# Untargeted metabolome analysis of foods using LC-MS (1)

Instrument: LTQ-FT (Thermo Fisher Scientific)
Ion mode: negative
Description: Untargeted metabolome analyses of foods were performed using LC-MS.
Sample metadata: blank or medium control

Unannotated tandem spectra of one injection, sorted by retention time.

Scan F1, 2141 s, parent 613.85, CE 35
604.96=46;
596.29=100;
595.05=35;
591.25=100;
590.28=15;
567.86=67;
546.21=13;
544.04=24;
533.58=40;
468.14=11

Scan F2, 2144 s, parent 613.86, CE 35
597.45=47;
595.64=23;
590.17=37;
584.92=19;
581.63=43;
573.69=23;
570.75=30;
570.14=12;
567.89=100;
561.14=11;
560.01=21;
555.53=45;
545.92=43;
541.94=18;
484.50=8;
455.42=20

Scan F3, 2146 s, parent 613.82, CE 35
595.62=17;
591.00=12;
590.29=23;
569.96=48;
568.86=47;
567.64=51;
561.28=6;
557.46=100;
526.35=26;
521.86=9;
515.17=19;
488.04=20

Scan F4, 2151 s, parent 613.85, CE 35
605.37=43;
598.75=24;
595.44=7;
590.38=53;
585.03=8;
581.79=11;
578.17=14;
575.20=10;
571.51=14;
569.56=9;
567.81=100;
552.21=6;
546.13=33;
526.01=20;
385.12=9;
357.85=10;
315.06=9;
259.83=10

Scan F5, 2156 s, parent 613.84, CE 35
604.80=100;
596.10=84;
594.80=70;
591.89=62;
591.03=50;
587.71=13;
582.36=41;
577.95=25;
569.73=22;
567.89=84;
548.35=87;
546.16=35;
525.40=14;
520.69=46;
497.88=18;
470.25=19;
438.34=22;
275.03=55

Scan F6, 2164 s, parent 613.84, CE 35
613.79=15;
604.56=59;
595.06=21;
590.99=54;
581.91=66;
570.49=25;
568.28=100;
567.08=19;
550.11=12;
545.70=8;
544.90=36;
525.81=5;
523.85=40;
493.94=19;
467.90=38;
415.33=17;
355.03=14

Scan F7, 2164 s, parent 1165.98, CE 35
1144.77=52;
1006.02=100;
905.97=37

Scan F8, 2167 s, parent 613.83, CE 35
604.47=37;
596.21=8;
595.38=100;
584.19=8;
577.68=44;
569.60=12;
568.64=42;
567.25=30;
559.14=8;
544.79=29;
539.89=5;
529.01=26;
525.49=13;
521.10=22;
497.92=12;
494.24=14;
468.52=10

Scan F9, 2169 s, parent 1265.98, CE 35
1248.78=34;
1247.37=17;
1201.65=10;
1170.33=10;
1106.10=100;
349.10=5

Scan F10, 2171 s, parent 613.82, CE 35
612.29=31;
604.18=37;
595.68=94;
592.21=100;
589.45=18;
585.79=6;
582.33=22;
578.85=83;
568.15=46;
567.42=86;
547.49=10

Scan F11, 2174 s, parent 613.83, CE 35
613.94=29;
595.80=57;
590.53=25;
574.79=10;
568.25=47;
567.49=100;
561.19=9;
560.21=16;
559.38=10;
557.33=9;
551.59=12;
509.77=17;
428.36=9;
389.19=12

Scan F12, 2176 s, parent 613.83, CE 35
605.29=25;
604.47=35;
596.97=15;
595.98=49;
595.20=89;
590.96=8;
569.99=48;
568.13=17;
567.51=100;
551.76=10;
546.08=10;
526.69=42;
523.49=15;
522.85=10;
474.91=11;
326.05=13

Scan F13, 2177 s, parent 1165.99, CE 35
1147.59=10;
1126.03=57;
1119.89=17;
1076.24=25;
1006.07=100;
952.29=11;
906.31=39;
806.29=19

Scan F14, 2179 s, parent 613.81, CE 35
605.24=42;
604.41=28;
596.69=55;
595.53=100;
591.35=83;
590.23=70;
584.52=51;
572.71=25;
571.85=57;
570.65=16;
569.93=14;
568.48=31;
559.89=87;
556.02=24;
553.27=78;
549.46=23;
521.07=19;
386.03=54

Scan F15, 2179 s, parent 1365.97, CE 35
1250.65=22;
1206.11=24;
1074.67=100

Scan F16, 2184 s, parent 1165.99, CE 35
1147.24=61;
1138.53=21;
1135.46=10;
1130.10=36;
1106.19=9;
1078.61=36;
1075.06=16;
1005.99=100;
453.25=6

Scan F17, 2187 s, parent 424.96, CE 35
407.12=20;
406.23=25;
403.64=64;
389.12=60;
380.93=100;
380.00=21;
379.08=51;
370.19=14;
367.11=20;
361.17=52;
357.13=33;
337.15=26;
335.29=13;
332.97=28

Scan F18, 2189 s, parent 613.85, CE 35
604.25=100;
597.46=11;
596.00=25;
590.47=45;
584.85=15;
583.20=31;
567.25=60;
549.99=32;
545.48=17;
531.82=9;
525.39=14;
520.93=23;
496.06=13;
469.13=15;
467.01=51;
423.16=8;
367.83=17;
319.05=9

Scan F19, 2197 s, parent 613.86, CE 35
605.28=5;
604.53=57;
601.83=18;
597.83=12;
595.83=65;
573.02=30;
570.97=18;
570.05=13;
567.41=100;
552.17=20;
543.68=24;
541.84=8;
534.16=10;
526.03=27;
500.78=6;
498.05=24

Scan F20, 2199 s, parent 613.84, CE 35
596.83=21;
595.25=26;
590.16=29;
587.54=43;
572.57=100;
569.23=66;
567.95=12;
555.91=21;
554.42=39;
552.09=75;
550.59=53;
547.39=34;
525.40=10;
520.04=63;
518.37=20;
514.41=16;
493.29=12;
389.22=9

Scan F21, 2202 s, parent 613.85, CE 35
599.03=7;
595.98=55;
593.87=16;
591.33=100;
590.59=20;
585.18=8;
582.49=8;
567.32=49;
559.91=12;
538.92=21;
537.09=12;
529.80=26;
519.85=14;
515.61=8;
510.98=11;
362.09=30

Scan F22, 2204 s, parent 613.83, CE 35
611.97=16;
605.48=18;
604.58=100;
596.02=37;
571.03=35;
567.97=18;
567.13=49;
556.56=81;
549.81=53;
546.43=19;
533.48=51;
526.00=27;
495.89=50;
477.87=37;
468.19=23;
452.21=16;
412.98=16;
409.08=31

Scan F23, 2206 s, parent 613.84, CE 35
600.02=6;
596.47=60;
591.40=34;
585.29=6;
574.38=6;
570.73=40;
569.79=55;
568.86=58;
567.85=100;
567.01=69;
558.90=68;
551.56=4;
545.84=8;
485.86=5;
461.09=11;
415.12=15;
311.30=9

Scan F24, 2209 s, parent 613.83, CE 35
604.42=46;
596.74=15;
595.87=9;
590.99=12;
590.34=75;
586.86=22;
576.97=32;
569.20=19;
567.43=57;
564.58=84;
546.28=34;
541.34=48;
534.24=30;
528.00=100;
524.12=18;
516.81=15;
468.87=17;
338.13=13

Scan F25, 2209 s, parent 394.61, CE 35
377.07=76;
376.06=32;
372.22=17;
366.74=13;
349.84=11;
349.13=100;
345.46=15;
336.80=10;
333.23=10;
327.25=8;
303.83=11;
249.14=14;
183.28=13;
165.09=11;
157.07=29;
151.19=11

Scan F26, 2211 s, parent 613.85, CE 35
604.30=50;
596.12=100;
591.81=88;
581.91=21;
578.39=34;
576.95=21;
576.04=69;
569.47=17;
567.79=62;
560.43=39;
547.01=33;
541.64=18;
534.27=48;
523.78=19;
520.95=21;
517.01=21;
464.90=13;
453.08=45

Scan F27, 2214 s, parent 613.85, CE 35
604.45=18;
591.88=29;
591.15=33;
581.82=46;
580.53=11;
577.90=52;
569.83=33;
568.93=13;
567.86=100;
566.65=14;
552.84=17;
547.42=36;
545.80=31;
519.70=31;
466.26=16;
410.08=27;
294.85=22

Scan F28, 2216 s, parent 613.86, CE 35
595.86=24;
595.19=35;
591.27=81;
590.28=99;
582.68=11;
572.50=37;
570.55=74;
569.82=31;
567.95=21;
566.53=16;
561.48=56;
544.86=35;
496.87=19;
488.44=31;
474.92=30;
457.70=12;
423.89=20;
377.17=100

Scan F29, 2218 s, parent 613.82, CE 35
608.83=17;
604.59=23;
598.48=27;
597.71=10;
595.99=10;
595.07=100;
582.03=12;
575.31=15;
569.98=38;
568.30=10;
566.95=52;
551.83=25;
550.31=15;
523.94=19;
517.96=7;
454.17=23;
423.97=7;
354.33=16

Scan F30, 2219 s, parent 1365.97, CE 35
922.53=100

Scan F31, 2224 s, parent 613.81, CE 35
605.22=48;
604.59=17;
595.17=9;
592.95=44;
591.21=24;
590.18=85;
584.09=31;
577.81=52;
569.62=40;
567.59=100;
545.92=53;
530.03=41;
526.10=25;
508.97=13;
505.33=9;
443.59=14

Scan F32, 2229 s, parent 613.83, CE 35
595.89=78;
590.81=12;
577.99=10;
570.61=13;
567.80=100;
558.92=35;
549.03=14;
546.01=14;
539.95=43;
531.92=8;
529.36=28;
528.32=12;
493.18=9;
483.98=8;
473.91=18;
471.52=10;
427.29=13;
360.83=13

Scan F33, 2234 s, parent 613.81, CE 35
613.88=33;
595.47=100;
593.07=8;
592.13=22;
590.26=77;
581.32=52;
580.65=8;
569.85=9;
567.81=49;
553.19=9;
549.11=6;
521.82=5;
509.80=6;
464.20=11;
403.55=12;
388.06=12;
344.44=15

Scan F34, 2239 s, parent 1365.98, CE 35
1328.27=100

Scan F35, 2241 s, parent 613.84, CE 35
604.99=10;
599.75=50;
596.32=18;
595.47=30;
590.74=48;
585.62=57;
584.12=14;
577.77=14;
568.78=18;
567.76=100;
563.44=7;
553.25=31;
551.95=33;
543.99=9;
525.38=7;
491.45=18;
437.29=11;
326.85=7

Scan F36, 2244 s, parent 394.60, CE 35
385.56=12;
376.95=57;
375.81=55;
373.14=23;
359.40=11;
355.80=16;
348.89=100;
348.06=14;
337.05=36;
334.95=18;
332.71=14;
331.91=11;
327.02=62;
323.04=24;
301.22=10;
299.18=15;
264.07=11;
254.40=12

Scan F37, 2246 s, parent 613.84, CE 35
613.65=31;
604.25=86;
596.71=90;
594.96=17;
585.80=100;
577.98=40;
568.95=32;
567.71=25;
566.33=17;
557.62=46;
541.04=26;
527.45=24;
525.83=23;
520.24=26;
500.44=14;
482.07=63;
402.33=24;
277.05=30

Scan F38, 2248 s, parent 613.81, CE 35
613.77=7;
604.74=25;
595.84=35;
594.97=27;
592.49=5;
591.88=44;
583.61=15;
570.76=6;
569.65=30;
567.70=29;
567.09=100;
565.49=7;
561.00=39;
533.30=28;
521.61=9;
520.76=6;
483.07=6;
477.81=9

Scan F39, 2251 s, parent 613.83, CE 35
604.83=20;
594.03=4;
578.94=18;
578.09=16;
577.12=5;
569.86=100;
567.89=51;
566.60=18;
557.81=12;
556.37=7;
544.71=16;
539.96=8;
532.72=25;
467.36=33

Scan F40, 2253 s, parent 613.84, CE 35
598.95=9;
595.78=37;
593.98=12;
590.59=100;
577.14=14;
570.56=32;
568.44=30;
567.77=11;
566.71=63;
555.19=46;
545.05=9;
539.71=9;
525.41=11;
523.56=14;
522.86=21;
516.35=9;
456.47=21;
323.18=10

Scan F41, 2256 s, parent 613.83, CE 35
596.12=10;
595.41=100;
591.37=16;
583.39=22;
577.85=34;
569.97=12;
567.86=53;
566.95=59;
555.81=23;
539.52=9;
525.72=14;
484.33=5;
477.07=11;
317.07=8

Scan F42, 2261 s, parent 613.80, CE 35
604.55=100;
598.72=46;
596.11=73;
595.10=19;
591.02=17;
572.66=8;
569.86=27;
567.81=69;
551.09=19;
540.13=14;
497.05=15;
466.97=17;
357.89=13;
312.26=34

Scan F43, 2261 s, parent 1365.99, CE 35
1299.19=72;
1205.76=100;
1105.68=46

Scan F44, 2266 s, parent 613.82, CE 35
613.58=14;
604.19=30;
596.32=100;
595.05=44;
589.05=25;
586.96=28;
582.85=48;
579.06=36;
559.98=41;
549.34=25;
547.37=41;
525.18=81;
515.37=25;
379.12=11;
375.30=10;
324.17=33;
254.85=25

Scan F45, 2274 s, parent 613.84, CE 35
604.44=42;
595.88=100;
594.91=31;
591.41=12;
590.56=71;
584.80=21;
584.19=32;
581.40=18;
570.17=10;
569.19=80;
566.89=31;
543.10=16;
525.52=16;
503.91=10;
469.06=28;
468.16=22;
463.77=42;
328.06=29

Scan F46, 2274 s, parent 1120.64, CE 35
1120.47=61;
1088.23=100

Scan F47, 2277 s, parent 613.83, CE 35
613.92=18;
606.06=79;
596.83=22;
596.08=63;
595.32=36;
591.14=47;
581.74=49;
577.90=73;
575.09=55;
573.81=55;
569.79=25;
567.68=100;
566.40=18;
565.09=13;
545.89=47;
541.15=19;
523.85=27

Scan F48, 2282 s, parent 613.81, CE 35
604.40=32;
595.78=56;
590.97=8;
590.35=10;
583.88=14;
574.32=42;
569.95=23;
568.48=100;
567.59=27;
566.87=16;
558.70=24;
549.73=9;
525.72=21;
501.97=28;
482.77=22;
470.22=23;
468.19=39;
278.82=31

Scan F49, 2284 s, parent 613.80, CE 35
596.87=76;
596.10=100;
581.62=44;
578.13=23;
568.09=20;
566.50=12;
560.21=21;
545.99=12;
445.80=38

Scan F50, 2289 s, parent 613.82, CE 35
595.42=66;
582.45=14;
569.52=22;
567.96=100;
566.97=23;
554.38=13;
545.70=27;
542.45=38;
541.54=12;
540.07=24;
526.14=20;
498.47=62;
491.20=27;
225.95=30

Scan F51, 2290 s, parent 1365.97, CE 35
1205.96=100

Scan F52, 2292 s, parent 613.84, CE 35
613.87=11;
596.84=41;
596.16=7;
595.38=47;
590.34=16;
575.63=14;
569.90=100;
567.94=57;
539.81=11;
526.26=19;
440.21=9;
438.93=5

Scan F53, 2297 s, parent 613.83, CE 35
604.61=92;
597.41=25;
596.80=29;
595.93=71;
569.94=100;
568.98=15;
567.06=37;
555.83=8;
551.79=28;
545.91=35;
525.89=8;
525.03=35;
394.12=14

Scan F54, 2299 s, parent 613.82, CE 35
604.49=87;
595.93=21;
595.29=56;
586.95=17;
585.70=11;
583.62=100;
570.85=20;
569.55=77;
568.01=9;
567.15=30;
551.74=11;
543.04=20;
528.98=11;
467.99=22;
467.26=39;
451.22=9;
349.16=14;
313.25=9

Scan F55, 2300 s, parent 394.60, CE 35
385.04=49;
376.99=100;
375.99=56;
366.18=31;
359.12=41;
357.02=11;
356.09=34;
352.45=10;
349.08=19;
347.84=79;
337.04=13;
306.70=6;
299.20=9;
281.78=7;
276.00=10;
263.28=12;
205.24=13

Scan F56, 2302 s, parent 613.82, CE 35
604.66=18;
598.72=23;
596.27=27;
595.36=100;
577.66=18;
570.77=16;
567.28=28;
562.36=51;
560.92=62;
552.68=11;
540.74=11;
540.04=16;
539.16=13;
523.18=31;
508.18=27;
465.08=15;
456.99=22;
355.02=11

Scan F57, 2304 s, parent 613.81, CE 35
596.58=19;
591.65=94;
590.41=38;
589.58=13;
581.49=49;
578.45=27;
567.88=100;
560.74=26;
550.48=20;
546.24=15;
538.64=40;
536.14=22;
527.81=12;
526.07=48;
523.00=42;
497.82=26;
442.30=11;
357.21=12

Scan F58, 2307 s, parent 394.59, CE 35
394.88=21;
377.10=84;
374.83=12;
359.14=9;
358.34=16;
356.31=16;
351.06=100;
350.15=23;
349.17=77;
348.26=96;
334.58=17;
315.36=12;
308.06=11;
303.27=21;
264.13=15;
261.38=10;
237.13=11;
223.17=20

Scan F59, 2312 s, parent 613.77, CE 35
605.34=61;
595.73=43;
577.27=100;
575.86=17;
572.88=43;
567.71=88;
559.86=17;
551.83=33;
549.82=21;
538.42=72;
533.44=13;
529.28=21;
524.00=22;
521.04=39;
422.85=43;
421.80=21;
346.96=41

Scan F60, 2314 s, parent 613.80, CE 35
595.78=100;
594.74=11;
590.73=47;
582.84=84;
581.52=69;
570.80=46;
569.39=16;
567.95=60;
567.09=94;
552.02=15;
549.37=23;
523.96=17;
517.16=22;
496.04=15;
464.95=36;
444.86=11;
281.13=23;
258.93=22

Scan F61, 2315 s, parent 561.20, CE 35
560.88=19;
552.97=15;
543.10=26;
542.35=33;
538.30=100;
528.47=20;
526.04=24;
517.90=33;
515.89=21;
514.84=81;
502.97=38;
499.57=19;
480.16=21;
472.84=68;
471.12=31;
465.41=40;
361.04=19;
203.06=28

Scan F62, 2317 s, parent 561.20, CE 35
552.11=23;
543.99=12;
543.03=100;
541.76=25;
540.80=32;
537.93=58;
533.96=15;
528.58=33;
515.04=56;
512.03=32;
501.99=31;
498.57=15;
488.58=17;
476.61=15;
442.94=23;
415.89=11;
415.15=34;
386.99=20

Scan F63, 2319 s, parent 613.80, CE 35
614.13=16;
605.62=33;
604.98=100;
595.89=34;
595.15=14;
591.08=61;
590.39=38;
568.04=18;
560.58=16;
555.49=19;
546.10=21;
540.96=24;
539.31=23;
521.84=43;
482.38=19;
429.18=16;
422.29=17;
357.33=12

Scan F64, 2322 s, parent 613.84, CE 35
613.46=38;
605.49=50;
604.87=28;
596.83=28;
595.16=41;
590.72=27;
581.86=15;
577.99=92;
569.10=19;
567.95=100;
562.89=47;
557.77=26;
551.14=69;
545.23=17;
539.09=25;
525.75=44;
498.99=17;
477.96=18

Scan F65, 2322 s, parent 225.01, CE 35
209.07=100;
207.07=41;
180.92=4

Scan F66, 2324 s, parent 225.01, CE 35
209.01=100;
207.13=25

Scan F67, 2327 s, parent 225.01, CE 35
209.06=100;
207.06=32

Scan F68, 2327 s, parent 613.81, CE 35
613.78=15;
604.81=77;
601.56=28;
595.79=100;
591.47=55;
582.85=17;
578.24=13;
571.82=17;
569.11=20;
567.86=69;
558.62=21;
543.22=21;
506.57=41;
485.73=21;
479.31=25;
469.12=22;
457.42=19;
292.88=15

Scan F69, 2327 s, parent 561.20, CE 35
552.05=14;
546.95=12;
543.40=42;
542.75=100;
539.04=22;
537.63=35;
530.43=10;
524.82=16;
517.06=17;
515.63=17;
514.38=66;
500.94=9;
498.84=7;
490.01=7;
472.95=10;
459.12=16;
415.14=19;
300.72=7

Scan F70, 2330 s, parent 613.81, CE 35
613.78=15;
611.77=13;
605.39=48;
596.17=100;
595.21=27;
593.13=38;
577.90=8;
575.13=35;
570.73=9;
569.41=62;
568.25=52;
559.17=18;
552.93=9;
512.96=16;
469.10=17;
388.92=12;
385.80=8;
380.18=26

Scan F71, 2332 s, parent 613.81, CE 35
604.43=64;
595.66=100;
594.87=44;
590.76=57;
584.46=52;
583.47=43;
577.01=35;
569.93=24;
567.82=97;
561.44=70;
550.04=35;
543.44=99;
525.60=41;
506.76=27;
495.05=32;
479.05=39;
467.93=32;
333.16=32

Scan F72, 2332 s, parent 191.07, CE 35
173.05=100;
146.92=15

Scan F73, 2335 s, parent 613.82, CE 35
595.75=90;
595.05=16;
594.21=61;
590.34=27;
584.13=21;
577.89=52;
569.19=52;
567.85=100;
566.81=22;
541.29=14;
525.46=16;
523.99=14;
516.08=23;
480.82=15;
471.38=24;
469.83=21;
468.59=49;
434.95=18

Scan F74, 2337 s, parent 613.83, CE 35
603.93=29;
596.34=21;
595.47=94;
594.76=14;
593.60=51;
577.96=17;
569.60=14;
568.48=12;
567.87=100;
565.82=17;
557.33=9;
536.97=6;
534.22=7;
525.53=5;
497.88=7;
480.11=14;
468.74=11
